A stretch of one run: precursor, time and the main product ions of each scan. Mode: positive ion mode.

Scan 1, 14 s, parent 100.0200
Abundant (50-100%): 58.9983; 77.0086; 82.0139
Less abundant (10-50%): 56.9653; 58.9538; 95.0190
Low abundance (0-10%): 59.9991; 83.0144

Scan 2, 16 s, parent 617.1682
Abundant (50-100%): 617.1683
Less abundant (10-50%): 293.0538; 311.0657
Low abundance (0-10%): 158.9975; 173.0126; 185.0128; 194.9976; 202.1812; 203.0237; 239.0439; 249.0294; 286.8497; 291.0389; 309.0487; 455.1081

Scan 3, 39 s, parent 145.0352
Abundant (50-100%): 84.9599; 122.0193
Less abundant (10-50%): 121.9663
Low abundance (0-10%): 72.0814; 97.0081; 102.9708

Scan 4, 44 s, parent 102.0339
Abundant (50-100%): 84.9599
Less abundant (10-50%): 56.9654; 71.9523; 97.0078
Low abundance (0-10%): 55.0548; 60.0449

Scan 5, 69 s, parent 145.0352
Abundant (50-100%): 84.9598; 122.0193
Less abundant (10-50%): 102.9708; 121.9663

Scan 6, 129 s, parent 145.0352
Abundant (50-100%): 84.9599; 122.0193
Less abundant (10-50%): 102.9705; 121.9662
Low abundance (0-10%): 97.0077

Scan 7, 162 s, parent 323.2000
Abundant (50-100%): 166.0865
Less abundant (10-50%): 138.0912; 198.1128
Low abundance (0-10%): 83.0857; 142.1362; 181.0971

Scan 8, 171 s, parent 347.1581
Abundant (50-100%): 347.1583
Less abundant (10-50%): 91.9146; 204.0640
Low abundance (0-10%): 80.9482; 91.9098; 143.8772; 208.7856; 310.1712

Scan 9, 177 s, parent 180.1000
Abundant (50-100%): 56.9653
Less abundant (10-50%): 72.9375; 97.9915; 113.9640; 116.0019; 116.9721; 134.0124; 140.0682; 180.1019
Low abundance (0-10%): 120.0813; 131.9743; 138.0917; 139.9878; 161.0959

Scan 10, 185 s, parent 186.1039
Abundant (50-100%): 84.9598; 186.1038
Less abundant (10-50%): 88.0218
Low abundance (0-10%): 102.9706; 113.9529

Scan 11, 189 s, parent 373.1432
Abundant (50-100%): 168.1021
Less abundant (10-50%): 108.0808; 150.0922; 275.1750; 293.1849
Low abundance (0-10%): 126.0916; 169.1057

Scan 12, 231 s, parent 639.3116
Abundant (50-100%): 212.0659; 224.0661; 345.1552; 389.1449
Less abundant (10-50%): 470.2411; 514.2292
Low abundance (0-10%): 346.1587; 390.1475; 515.2335; 639.3132

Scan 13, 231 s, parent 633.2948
Abundant (50-100%): 383.1280
Less abundant (10-50%): 401.1390; 508.2112
Low abundance (0-10%): 129.0670; 134.0966; 140.0686; 254.0707; 384.1331; 633.2970

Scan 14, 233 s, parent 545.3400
Abundant (50-100%): 545.3471
Less abundant (10-50%): 91.9113
Low abundance (0-10%): 53.0788; 108.0479; 291.9253; 300.2651; 311.2335; 407.3810

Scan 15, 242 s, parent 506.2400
Abundant (50-100%): 483.2274
Less abundant (10-50%): 171.0918; 309.1602; 401.1988; 419.2119; 465.2189
Low abundance (0-10%): 84.9598; 134.0223; 150.0098; 269.8833; 383.1863; 484.2339

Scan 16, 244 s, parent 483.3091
Abundant (50-100%): 359.1606; 483.3095
Less abundant (10-50%): 331.1660
Low abundance (0-10%): 54.9215; 91.9140; 119.0859; 126.0906; 145.1009; 157.0847; 174.0378; 180.1018; 271.1421

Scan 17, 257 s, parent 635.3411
Abundant (50-100%): 202.0840; 331.1628
Less abundant (10-50%): 148.0736; 204.0635; 206.0788; 327.1682
Low abundance (0-10%): 332.1660

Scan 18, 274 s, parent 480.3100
Abundant (50-100%): 75.0266
Less abundant (10-50%): 92.0532; 124.0431; 335.2366
Low abundance (0-10%): 70.0199; 81.0704; 109.0252; 142.1769; 167.9996; 206.2645; 321.8806; 350.4135; 444.2964; 462.3038; 465.8825

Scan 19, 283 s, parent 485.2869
Abundant (50-100%): 485.2801
Less abundant (10-50%): 467.2773
Low abundance (0-10%): 74.8749; 109.8951; 370.3117

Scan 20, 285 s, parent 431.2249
Abundant (50-100%): 431.2264
Less abundant (10-50%): 90.9772; 107.0858; 109.1015; 413.3092
Low abundance (0-10%): 50.0136; 69.0703; 95.0863; 133.1020; 145.1024; 147.1175; 158.9643; 165.0924; 177.2232; 336.8276

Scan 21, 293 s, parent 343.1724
Abundant (50-100%): 240.2323
Less abundant (10-50%): 249.1638; 297.1676; 343.1742
Low abundance (0-10%): 177.0735; 250.1721

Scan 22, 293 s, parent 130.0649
Abundant (50-100%): 87.0042; 130.0653
Less abundant (10-50%): 77.9992; 86.0062; 88.0761; 88.9528; 96.0095; 113.9638

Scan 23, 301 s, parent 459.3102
Abundant (50-100%): 109.1014; 423.2906; 441.2987; 459.3137
Less abundant (10-50%): 81.0703; 93.0703; 95.0860; 97.1018; 105.0705; 107.0859; 119.0860; 121.1017; 123.1172; 133.1017; 145.1019; 147.1172; 149.0967; 157.1020; 159.1176; 171.1175; 185.1332; 211.1482; 253.1963; 271.2068; 297.1859; 299.2014; 315.1969; 381.2800; 395.2959; 405.2787; 413.3062; 442.3049
Low abundance (0-10%): 213.1639; 273.1837; 275.1647; 380.4050

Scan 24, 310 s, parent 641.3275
Abundant (50-100%): 224.0660; 337.1497
Less abundant (10-50%): 212.0660; 315.1674; 349.1499
Low abundance (0-10%): 225.0698; 338.1520

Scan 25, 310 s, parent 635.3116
Abundant (50-100%): 349.1440
Less abundant (10-50%): 224.0599; 331.1344; 367.1541; 510.2262
Low abundance (0-10%): 343.1412; 350.1486; 385.1448; 456.2181

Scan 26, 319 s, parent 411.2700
Abundant (50-100%): 411.2733
Low abundance (0-10%): 60.0169; 68.0607; 73.0408; 95.0853; 121.1006; 135.1177; 147.1162; 238.2981; 277.1744; 357.2788

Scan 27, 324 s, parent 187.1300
Abundant (50-100%): 88.0217
Less abundant (10-50%): 83.0856; 187.1266
Low abundance (0-10%): 120.0023; 122.9645

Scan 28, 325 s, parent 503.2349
Abundant (50-100%): 435.2474
Less abundant (10-50%): 436.2504
Low abundance (0-10%): 91.9107; 435.3005; 462.8413

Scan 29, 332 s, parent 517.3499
Abundant (50-100%): 517.3445
Low abundance (0-10%): 50.0117; 69.0497; 72.9662; 117.0490; 316.7610; 351.8743; 421.7880

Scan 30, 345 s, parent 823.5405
Abundant (50-100%): 413.2377; 431.2490; 449.2577
Less abundant (10-50%): 467.2662
Low abundance (0-10%): 122.1336; 152.8938; 207.0275; 380.2469; 450.2614; 583.9200; 592.3228

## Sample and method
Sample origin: Rattus norvegicus
Instrument: Q Exactive
Preparation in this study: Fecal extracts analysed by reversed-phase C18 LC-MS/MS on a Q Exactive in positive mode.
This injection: setting: chronic disruption of rhythms; material: feces; treatment: prebiotic diet
Dataset: ONR Primary - Rat - fecal
MassIVE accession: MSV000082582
